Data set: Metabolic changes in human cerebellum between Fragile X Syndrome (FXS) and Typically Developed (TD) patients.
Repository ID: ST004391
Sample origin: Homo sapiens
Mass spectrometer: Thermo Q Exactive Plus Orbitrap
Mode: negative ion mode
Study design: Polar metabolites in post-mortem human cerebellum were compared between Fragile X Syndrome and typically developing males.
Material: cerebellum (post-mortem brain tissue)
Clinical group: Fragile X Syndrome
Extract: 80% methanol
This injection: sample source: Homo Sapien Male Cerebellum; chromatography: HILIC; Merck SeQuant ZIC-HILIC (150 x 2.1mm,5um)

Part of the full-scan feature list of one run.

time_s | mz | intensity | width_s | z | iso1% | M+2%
769 | 240.051 | 2.3e4 | 10 | - | - | -
769 | 151.050 | 2.3e4 | 20 | - | - | -
769 | 205.073 | 2.1e4 | 6 | - | - | -
769 | 272.884 | 2.0e4 | 15 | - | - | -
770 | 136.051 | 1.4e5 | 22 | - | - | -
770 | 120.056 | 1.0e5 | 16 | - | - | -
770 | 82.028 | 9.8e4 | 9 | - | - | -
770 | 108.019 | 8.0e4 | 16 | - | - | -
770 | 118.040 | 7.4e4 | 20 | - | - | -
770 | 107.024 | 6.2e4 | 15 | - | - | -
770 | 110.035 | 6.1e4 | 16 | - | - | -
770 | 111.055 | 4.3e4 | 26 | - | - | -
770 | 202.073 | 4.2e4 | 19 | - | - | -
770 | 173.046 | 4.0e4 | 6 | - | - | -
770 | 152.046 | 3.9e4 | 20 | - | - | -
770 | 144.056 | 3.6e4 | 15 | - | - | -
770 | 139.050 | 3.6e4 | 20 | - | - | -
770 | 166.061 | 3.3e4 | 17 | - | - | -
770 | 134.071 | 3.0e4 | 6 | - | - | -
770 | 164.046 | 3.0e4 | 9 | - | - | -
770 | 201.078 | 2.9e4 | 6 | - | - | -
770 | 160.062 | 2.8e4 | 4 | - | - | -
770 | 161.082 | 2.8e4 | 6 | - | - | -
770 | 146.035 | 2.7e4 | 9 | - | - | -
770 | 164.082 | 2.7e4 | 6 | - | - | -
770 | 138.030 | 2.5e4 | 19 | - | - | -
770 | 140.045 | 2.4e4 | 6 | - | - | -
770 | 135.030 | 2.2e4 | 6 | - | - | -
770 | 204.088 | 2.0e4 | 6 | - | - | -
772 | 120.065 | 8.7e4 | 42 | - | - | -
772 | 196.902 | 2.5e4 | 13 | - | - | -
772 | 138.019 | 2.5e4 | 19 | - | - | -
772 | 397.964 | 2.0e4 | 9 | - | - | -
772 | 139.006 | 1.9e4 | 7 | - | - | -
773 | 164.954 | 2.3e4 | 28 | - | - | -
773 | 186.114 | 1.9e4 | 9 | - | - | -
774 | 201.906 | 4.1e4 | 71 | - | - | -
774 | 116.932 | 3.2e4 | 13 | - | - | -
774 | 183.138 | 2.2e4 | 13 | - | - | -
776 | 170.996 | 3.8e4 | 46 | - | - | -
776 | 334.989 | 2.5e4 | 16 | - | - | -
776 | 384.192 | 2.4e4 | 13 | - | - | -
776 | 127.039 | 2.3e4 | 10 | - | - | -
776 | 301.051 | 2.0e4 | 21 | - | - | -
777 | 100.984 | 1.8e5 | 22 | - | - | -
777 | 84.008 | 1.8e5 | 97 | - | - | -
777 | 116.958 | 1.7e5 | 6 | - | - | -
777 | 98.023 | 1.3e5 | 116 | - | - | -
777 | 160.948 | 1.1e5 | 6 | - | - | -
777 | 95.984 | 8.3e4 | 6 | - | - | -
777 | 131.035 | 7.4e4 | 4 | - | - | -
777 | 133.013 | 6.2e4 | 6 | - | - | -
777 | 211.060 | 4.8e4 | 19 | - | - | -
777 | 220.887 | 3.9e4 | 3 | - | - | -
777 | 138.940 | 3.6e4 | 33 | - | - | -
777 | 85.998 | 2.8e4 | 15 | - | - | -
777 | 199.097 | 2.4e4 | 31 | - | - | -
777 | 134.071 | 2.3e4 | 7 | - | - | -
777 | 251.053 | 2.2e4 | 17 | - | - | -
777 | 317.025 | 2.0e4 | 17 | - | - | -
778 | 229.024 | 2.1e4 | 19 | - | - | -
779 | 80.964 | 2.0e5 | 12 | - | - | -
779 | 92.928 | 1.6e5 | 10 | - | - | -
779 | 116.930 | 6.8e4 | 12 | - | - | -
779 | 313.007 | 4.4e4 | 19 | - | - | -
779 | 293.063 | 2.9e4 | 19 | - | - | -
779 | 100.003 | 2.1e4 | 17 | - | - | -
779 | 313.022 | 2.2e4 | 16 | - | - | -
780 | 195.086 | 1.9e5 | 19 | - | - | -
780 | 235.079 | 6.1e4 | 16 | - | - | -
780 | 178.059 | 4.5e4 | 20 | - | - | -
780 | 156.077 | 2.4e4 | 13 | - | - | -
780 | 226.844 | 2.4e4 | 24 | - | - | -
780 | 271.082 | 2.3e4 | 13 | - | - | -
780 | 122.032 | 2.2e4 | 9 | - | - | -
780 | 99.044 | 2.1e4 | 17 | - | - | -
782 | 174.101 | 3.2e4 | 12 | - | - | -
782 | 369.198 | 3.0e4 | 13 | - | - | -
782 | 112.050 | 2.1e4 | 15 | - | - | -
782 | 258.082 | 2.1e4 | 16 | - | - | -
785 | 99.007 | 2.0e4 | 15 | - | - | -
786 | 129.055 | 1.4e5 | 25 | - | - | -
786 | 122.035 | 1.4e5 | 9 | - | - | -
786 | 118.926 | 1.3e5 | 126 | - | - | -
786 | 91.029 | 1.2e5 | 15 | - | - | -
786 | 108.019 | 5.7e4 | 17 | - | - | -
786 | 169.086 | 2.9e4 | 39 | - | - | -
786 | 113.023 | 2.7e4 | 143 | - | - | -
786 | 200.173 | 2.3e4 | 7 | - | - | -
786 | 152.071 | 2.3e4 | 31 | - | - | -
786 | 110.043 | 2.1e4 | 15 | - | - | -
786 | 139.006 | 1.9e4 | 12 | - | - | -
788 | 136.051 | 1.4e5 | 9 | - | - | -
788 | 163.062 | 1.4e5 | 20 | - | - | -
788 | 131.035 | 1.3e5 | 10 | - | - | -
788 | 173.046 | 4.8e4 | 10 | - | - | -
788 | 115.050 | 3.0e4 | 39 | - | - | -
788 | 172.105 | 2.7e4 | 49 | - | - | -
788 | 196.903 | 2.5e4 | 20 | - | - | -
788 | 240.089 | 2.0e4 | 4 | - | - | -
788 | 156.066 | 1.9e4 | 20 | - | - | -
793 | 258.157 | 2.3e4 | 19 | - | - | -
793 | 184.967 | 2.1e4 | 41 | - | - | -
795 | 123.019 | 3.8e4 | 4 | - | - | -
795 | 225.089 | 3.3e4 | 4 | - | - | -
795 | 228.089 | 2.5e4 | 7 | - | - | -
795 | 220.887 | 2.4e4 | 11 | - | - | -
795 | 140.045 | 2.2e4 | 6 | - | - | -
795 | 110.999 | 2.1e4 | 17 | - | - | -
795 | 136.039 | 2.0e4 | 13 | - | - | -
796 | 92.928 | 1.7e5 | 20 | - | - | -
796 | 118.950 | 2.6e4 | 58 | - | - | -
796 | 256.846 | 2.0e4 | 36 | - | - | -
798 | 129.055 | 1.3e5 | 10 | - | - | -
798 | 72.008 | 2.7e4 | 73 | - | - | -
798 | 183.102 | 2.3e4 | 39 | - | - | -
798 | 183.138 | 2.1e4 | 35 | - | - | -
798 | 172.894 | 1.9e4 | 17 | - | - | -
799 | 131.035 | 6.0e4 | 4 | - | - | -
799 | 147.027 | 2.6e4 | 29 | - | - | -
799 | 190.073 | 2.4e4 | 6 | - | - | -
801 | 126.055 | 2.8e4 | 49 | - | - | -
804 | 183.967 | 2.8e4 | 77 | - | - | -
804 | 111.044 | 2.5e4 | 45 | - | - | -
804 | 151.039 | 2.4e4 | 45 | - | - | -
805 | 96.968 | 2.0e5 | 16 | - | - | -
805 | 136.918 | 4.7e4 | 113 | - | - | -
805 | 97.028 | 3.3e4 | 13 | - | - | -
805 | 93.016 | 2.0e4 | 16 | - | - | -
806 | 91.021 | 2.0e5 | 12 | - | - | -
806 | 129.055 | 1.4e5 | 12 | - | - | -
806 | 136.050 | 1.1e5 | 12 | - | - | -
806 | 131.035 | 8.0e4 | 6 | - | - | -
806 | 164.046 | 3.5e4 | 6 | - | - | -
806 | 119.024 | 2.9e4 | 6 | - | - | -
806 | 201.077 | 2.4e4 | 19 | - | - | -
806 | 123.019 | 2.3e4 | 9 | - | - | -
808 | 98.023 | 1.4e5 | 16 | - | - | -
808 | 107.024 | 6.6e4 | 7 | - | - | -
808 | 152.046 | 3.0e4 | 12 | - | - | -
808 | 116.932 | 2.9e4 | 13 | - | - | -
808 | 178.933 | 2.8e4 | 23 | - | - | -
808 | 135.055 | 2.6e4 | 15 | - | - | -
808 | 191.057 | 2.4e4 | 7 | - | - | -
808 | 199.097 | 2.3e4 | 9 | - | - | -
808 | 90.026 | 2.1e4 | 58 | - | - | -
808 | 160.062 | 2.1e4 | 12 | - | - | -
808 | 118.008 | 2.1e4 | 15 | - | - | -
809 | 116.931 | 4.8e4 | 19 | - | - | -
809 | 137.939 | 2.2e4 | 35 | - | - | -
811 | 134.893 | 1.5e5 | 4 | - | - | -
811 | 190.858 | 5.8e4 | 184 | - | - | -
811 | 122.032 | 2.5e4 | 38 | - | - | -
814 | 74.992 | 4.4e4 | 68 | - | - | -
814 | 192.854 | 2.0e4 | 10 | - | - | -
814 | 191.019 | 1.9e4 | 9 | - | - | -
815 | 92.928 | 1.8e5 | 38 | - | - | -
815 | 116.923 | 2.6e4 | 6 | - | - | -
815 | 120.971 | 2.5e4 | 25 | - | - | -
817 | 180.957 | 2.2e4 | 28 | - | - | -
817 | 99.044 | 2.2e4 | 30 | - | - | -
817 | 224.916 | 2.0e4 | 25 | - | - | -
818 | 92.024 | 1.6e5 | 9 | - | - | -
818 | 107.024 | 1.6e5 | 6 | - | - | -
818 | 98.023 | 1.6e5 | 87 | - | - | -
818 | 157.051 | 1.5e5 | 9 | - | - | -
818 | 150.066 | 1.4e5 | 6 | - | - | -
818 | 121.051 | 1.4e5 | 7 | - | - | -
818 | 175.062 | 1.4e5 | 9 | - | - | -
818 | 95.024 | 1.3e5 | 7 | - | - | -
818 | 125.034 | 1.3e5 | 6 | - | - | -
818 | 159.067 | 1.3e5 | 9 | - | - | -
818 | 130.040 | 1.2e5 | 9 | - | - | -
818 | 124.050 | 1.1e5 | 9 | - | - | -
818 | 108.019 | 1.1e5 | 6 | - | - | -
818 | 162.066 | 1.1e5 | 7 | - | - | -
818 | 105.045 | 1.1e5 | 7 | - | - | -
818 | 147.067 | 9.7e4 | 7 | - | - | -
818 | 177.077 | 9.7e4 | 7 | - | - | -
818 | 149.046 | 9.5e4 | 9 | - | - | -
818 | 187.062 | 9.4e4 | 7 | - | - | -
818 | 120.065 | 9.4e4 | 94 | - | - | -
818 | 189.077 | 9.0e4 | 9 | - | - | -
818 | 186.078 | 8.9e4 | 9 | - | - | -
818 | 118.040 | 8.8e4 | 9 | - | - | -
818 | 111.019 | 8.6e4 | 7 | - | - | -
818 | 133.051 | 8.5e4 | 9 | - | - | -
818 | 93.008 | 8.5e4 | 6 | - | - | -
818 | 110.035 | 7.7e4 | 9 | - | - | -
818 | 152.045 | 7.7e4 | 7 | - | - | -
818 | 172.062 | 7.4e4 | 9 | - | - | -
818 | 160.051 | 7.2e4 | 9 | - | - | -
818 | 173.046 | 7.1e4 | 9 | - | - | -
818 | 202.073 | 7.0e4 | 7 | - | - | -
818 | 146.035 | 7.0e4 | 7 | - | - | -
818 | 166.061 | 6.9e4 | 7 | - | - | -
818 | 164.046 | 6.4e4 | 6 | - | - | -
818 | 139.050 | 6.1e4 | 6 | - | - | -
818 | 201.077 | 6.0e4 | 7 | - | - | -
818 | 150.030 | 5.9e4 | 9 | - | - | -
818 | 140.045 | 5.9e4 | 6 | - | - | -
818 | 178.061 | 5.7e4 | 6 | - | - | -
818 | 216.089 | 5.5e4 | 7 | - | - | -
818 | 119.024 | 5.5e4 | 4 | - | - | -
818 | 123.019 | 5.4e4 | 7 | - | - | -
818 | 184.062 | 5.4e4 | 6 | - | - | -
818 | 198.078 | 5.4e4 | 9 | - | - | -
818 | 158.046 | 5.4e4 | 6 | - | - | -
818 | 190.073 | 5.4e4 | 9 | - | - | -
818 | 116.024 | 5.4e4 | 6 | - | - | -
818 | 138.030 | 5.2e4 | 6 | - | - | -
818 | 191.057 | 5.0e4 | 7 | - | - | -
818 | 144.056 | 5.0e4 | 7 | - | - | -
818 | 135.055 | 5.0e4 | 6 | - | - | -
818 | 205.073 | 4.8e4 | 6 | - | - | -
818 | 193.072 | 4.4e4 | 6 | - | - | -
818 | 210.078 | 4.4e4 | 6 | - | - | -
818 | 228.089 | 4.3e4 | 5 | - | - | -
818 | 174.066 | 4.1e4 | 7 | - | - | -
818 | 108.055 | 4.0e4 | 7 | - | - | -
818 | 200.057 | 4.0e4 | 6 | - | - | -
818 | 154.061 | 3.9e4 | 6 | - | - | -
818 | 200.093 | 3.8e4 | 6 | - | - | -
818 | 151.050 | 3.7e4 | 10 | - | - | -
818 | 133.040 | 3.6e4 | 9 | - | - | -
818 | 225.089 | 3.6e4 | 4 | - | - | -
818 | 116.034 | 3.5e4 | 10 | - | - | -
818 | 188.057 | 3.5e4 | 9 | - | - | -
818 | 191.093 | 3.5e4 | 6 | - | - | -
818 | 127.050 | 3.4e4 | 9 | - | - | -
818 | 110.043 | 3.4e4 | 6 | - | - | -
818 | 204.088 | 3.2e4 | 7 | - | - | -
818 | 126.030 | 3.2e4 | 6 | - | - | -
818 | 161.082 | 3.1e4 | 7 | - | - | -
818 | 213.089 | 3.0e4 | 6 | - | - | -
818 | 176.057 | 2.9e4 | 6 | - | - | -
818 | 141.029 | 2.8e4 | 7 | - | - | -
818 | 199.062 | 2.8e4 | 6 | - | - | -
818 | 241.084 | 2.8e4 | 4 | - | - | -
818 | 203.093 | 2.7e4 | 6 | - | - | -
818 | 164.082 | 2.7e4 | 9 | - | - | -
818 | 229.084 | 2.6e4 | 4 | - | - | -
818 | 232.084 | 2.6e4 | 4 | - | - | -
818 | 174.078 | 2.5e4 | 9 | - | - | -
818 | 164.954 | 2.5e4 | 15 | - | - | -
818 | 127.014 | 2.4e4 | 45 | - | - | -
818 | 239.105 | 2.4e4 | 4 | - | - | -
818 | 230.068 | 2.3e4 | 4 | - | - | -
818 | 135.067 | 2.3e4 | 7 | - | - | -
818 | 230.104 | 2.2e4 | 6 | - | - | -
818 | 237.090 | 2.2e4 | 3 | - | - | -
818 | 246.100 | 2.2e4 | 4 | - | - | -
818 | 244.084 | 2.2e4 | 4 | - | - | -
818 | 242.104 | 2.1e4 | 4 | - | - | -
818 | 226.073 | 2.1e4 | 6 | - | - | -
818 | 255.100 | 2.0e4 | 9 | - | - | -
818 | 85.998 | 1.9e4 | 26 | - | - | -
818 | 302.022 | 2.4e4 | 186 | - | - | -
819 | 129.055 | 1.4e5 | 16 | - | - | -
819 | 101.060 | 1.3e5 | 54 | - | - | -
819 | 328.017 | 2.3e4 | 23 | - | - | -
821 | 94.992 | 1.5e5 | 96 | - | - | -
821 | 115.919 | 2.4e4 | 10 | - | - | -
821 | 217.854 | 2.0e4 | 16 | - | - | -
822 | 116.931 | 2.8e4 | 9 | - | - | -
822 | 184.967 | 2.5e4 | 55 | - | - | -
824 | 202.890 | 3.7e4 | 77 | - | - | -
824 | 135.894 | 2.3e4 | 39 | - | - | -
825 | 131.035 | 1.4e5 | 6 | - | - | -
825 | 105.045 | 8.8e4 | 7 | - | - | -
825 | 198.078 | 6.1e4 | 7 | - | - | -
825 | 160.051 | 5.5e4 | 7 | - | - | -
825 | 116.930 | 5.4e4 | 10 | - | - | -
825 | 146.071 | 4.8e4 | 7 | - | - | -
825 | 199.062 | 2.5e4 | 6 | - | - | -
825 | 116.933 | 2.3e4 | 9 | - | - | -
825 | 246.100 | 2.2e4 | 4 | - | - | -
825 | 141.055 | 1.9e4 | 7 | - | - | -
827 | 122.035 | 1.4e5 | 7 | - | - | -
827 | 171.067 | 1.2e5 | 7 | - | - | -
827 | 175.062 | 9.8e4 | 6 | - | - | -
827 | 186.078 | 9.2e4 | 7 | - | - | -
827 | 189.077 | 8.8e4 | 4 | - | - | -
827 | 133.051 | 8.3e4 | 7 | - | - | -
827 | 162.066 | 7.3e4 | 7 | - | - | -
827 | 147.067 | 7.3e4 | 7 | - | - | -
827 | 108.019 | 6.6e4 | 6 | - | - | -
827 | 187.062 | 6.4e4 | 4 | - | - | -
827 | 202.073 | 6.4e4 | 7 | - | - | -
827 | 172.062 | 6.3e4 | 6 | - | - | -
827 | 177.077 | 6.1e4 | 7 | - | - | -
827 | 173.046 | 5.7e4 | 4 | - | - | -
827 | 144.056 | 4.8e4 | 4 | - | - | -
827 | 138.066 | 4.7e4 | 9 | - | - | -
827 | 152.046 | 4.3e4 | 4 | - | - | -
827 | 134.071 | 4.1e4 | 6 | - | - | -
827 | 216.089 | 4.1e4 | 6 | - | - | -
827 | 184.062 | 3.8e4 | 4 | - | - | -
827 | 230.851 | 3.5e4 | 40 | - | - | -
827 | 179.056 | 3.4e4 | 6 | - | - | -
827 | 191.057 | 3.2e4 | 6 | - | - | -
827 | 210.078 | 3.0e4 | 6 | - | - | -
827 | 110.043 | 2.4e4 | 6 | - | - | -
830 | 96.968 | 1.8e5 | 9 | - | - | -
830 | 99.007 | 2.1e4 | 35 | - | - | -
831 | 100.984 | 2.0e5 | 38 | - | - | -
831 | 210.892 | 2.2e4 | 28 | - | - | -
833 | 182.988 | 2.7e4 | 55 | - | - | -
833 | 133.065 | 2.6e4 | 7 | - | - | -
833 | 218.864 | 2.0e4 | 17 | - | - | -
833 | 118.008 | 2.0e4 | 7 | - | - | -
834 | 164.954 | 2.6e4 | 10 | - | - | -
834 | 107.049 | 2.3e4 | 54 | - | - | -
834 | 127.050 | 2.1e4 | 17 | - | - | -
834 | 255.100 | 2.0e4 | 7 | - | - | -
835 | 96.968 | 1.8e5 | 7 | - | - | -
835 | 122.035 | 1.7e5 | 17 | - | - | -
835 | 136.051 | 1.6e5 | 9 | - | - | -
835 | 134.035 | 1.3e5 | 7 | - | - | -
835 | 150.066 | 1.1e5 | 7 | - | - | -
835 | 133.051 | 9.1e4 | 7 | - | - | -
835 | 107.024 | 8.7e4 | 7 | - | - | -
835 | 186.078 | 8.6e4 | 17 | - | - | -
835 | 125.034 | 8.1e4 | 7 | - | - | -
835 | 108.019 | 7.7e4 | 16 | - | - | -
835 | 189.077 | 7.4e4 | 7 | - | - | -
835 | 149.046 | 7.1e4 | 9 | - | - | -
835 | 173.046 | 5.8e4 | 6 | - | - | -
835 | 160.051 | 5.1e4 | 9 | - | - | -
835 | 164.046 | 4.9e4 | 7 | - | - | -
835 | 152.046 | 4.9e4 | 7 | - | - | -
835 | 139.050 | 4.8e4 | 6 | - | - | -
835 | 140.045 | 4.7e4 | 6 | - | - | -
835 | 93.008 | 4.6e4 | 7 | - | - | -
835 | 146.035 | 4.5e4 | 7 | - | - | -
835 | 151.050 | 4.3e4 | 6 | - | - | -
835 | 133.040 | 4.2e4 | 6 | - | - | -
835 | 150.030 | 3.8e4 | 7 | - | - | -
835 | 179.057 | 3.3e4 | 10 | - | - | -
835 | 193.072 | 3.3e4 | 6 | - | - | -
835 | 135.055 | 3.1e4 | 20 | - | - | -
835 | 138.030 | 3.0e4 | 17 | - | - | -
835 | 194.876 | 3.0e4 | 166 | - | - | -
835 | 116.931 | 2.5e4 | 9 | - | - | -
835 | 191.093 | 2.2e4 | 15 | - | - | -
835 | 144.066 | 1.9e4 | 13 | - | - | -
837 | 84.008 | 1.7e5 | 26 | - | - | -
837 | 131.035 | 1.4e5 | 9 | - | - | -
837 | 135.030 | 2.9e4 | 7 | - | - | -
837 | 243.100 | 2.8e4 | 3 | - | - | -
837 | 210.078 | 2.7e4 | 9 | - | - | -
837 | 229.084 | 2.4e4 | 4 | - | - | -
837 | 116.034 | 2.1e4 | 20 | - | - | -
837 | 232.084 | 2.0e4 | 7 | - | - | -
838 | 134.894 | 1.5e5 | 17 | - | - | -
838 | 126.055 | 2.8e4 | 46 | - | - | -
838 | 116.923 | 2.5e4 | 10 | - | - | -
838 | 294.831 | 2.1e4 | 23 | - | - | -
838 | 147.027 | 2.0e4 | 22 | - | - | -
838 | 197.118 | 1.9e4 | 6 | - | - | -
840 | 100.984 | 1.8e5 | 15 | - | - | -
841 | 96.968 | 1.8e5 | 41 | - | - | -
841 | 183.138 | 2.8e4 | 13 | - | - | -
841 | 97.028 | 2.4e4 | 6 | - | - | -
843 | 216.853 | 6.3e4 | 177 | - | - | -
843 | 214.898 | 3.5e4 | 87 | - | - | -
844 | 116.923 | 2.7e4 | 7 | - | - | -
844 | 115.920 | 2.5e4 | 49 | - | - | -
844 | 127.014 | 2.5e4 | 6 | - | - | -
844 | 110.999 | 2.2e4 | 33 | - | - | -
844 | 218.864 | 2.2e4 | 17 | - | - | -
844 | 201.113 | 2.0e4 | 10 | - | - | -
844 | 230.068 | 2.0e4 | 4 | - | - | -
846 | 129.055 | 1.5e5 | 19 | - | - | -
846 | 166.858 | 4.0e4 | 60 | - | - | -
847 | 92.928 | 1.6e5 | 10 | - | - | -
847 | 134.071 | 3.9e4 | 9 | - | - | -
847 | 161.082 | 2.3e4 | 9 | - | - | -
847 | 151.039 | 2.2e4 | 6 | - | - | -
849 | 131.035 | 1.4e5 | 7 | - | - | -
849 | 130.040 | 1.1e5 | 19 | - | - | -
849 | 118.040 | 1.0e5 | 19 | - | - | -
849 | 187.062 | 8.1e4 | 16 | - | - | -
849 | 190.073 | 6.5e4 | 7 | - | - | -
849 | 184.062 | 5.6e4 | 10 | - | - | -
849 | 216.089 | 5.1e4 | 17 | - | - | -
849 | 216.869 | 4.9e4 | 176 | - | - | -
849 | 214.073 | 3.7e4 | 17 | - | - | -
849 | 228.089 | 3.7e4 | 5 | - | - | -
849 | 196.062 | 3.2e4 | 6 | - | - | -
849 | 183.871 | 2.0e4 | 22 | - | - | -
849 | 242.105 | 2.0e4 | 5 | - | - | -
850 | 191.019 | 2.8e4 | 62 | - | - | -
850 | 174.915 | 2.4e4 | 28 | - | - | -
850 | 141.055 | 2.2e4 | 12 | - | - | -
853 | 225.089 | 3.1e4 | 3 | - | - | -
853 | 172.142 | 3.1e4 | 45 | - | - | -
853 | 116.071 | 2.8e4 | 12 | - | - | -
853 | 116.931 | 2.7e4 | 7 | - | - | -
853 | 230.105 | 2.6e4 | 4 | - | - | -
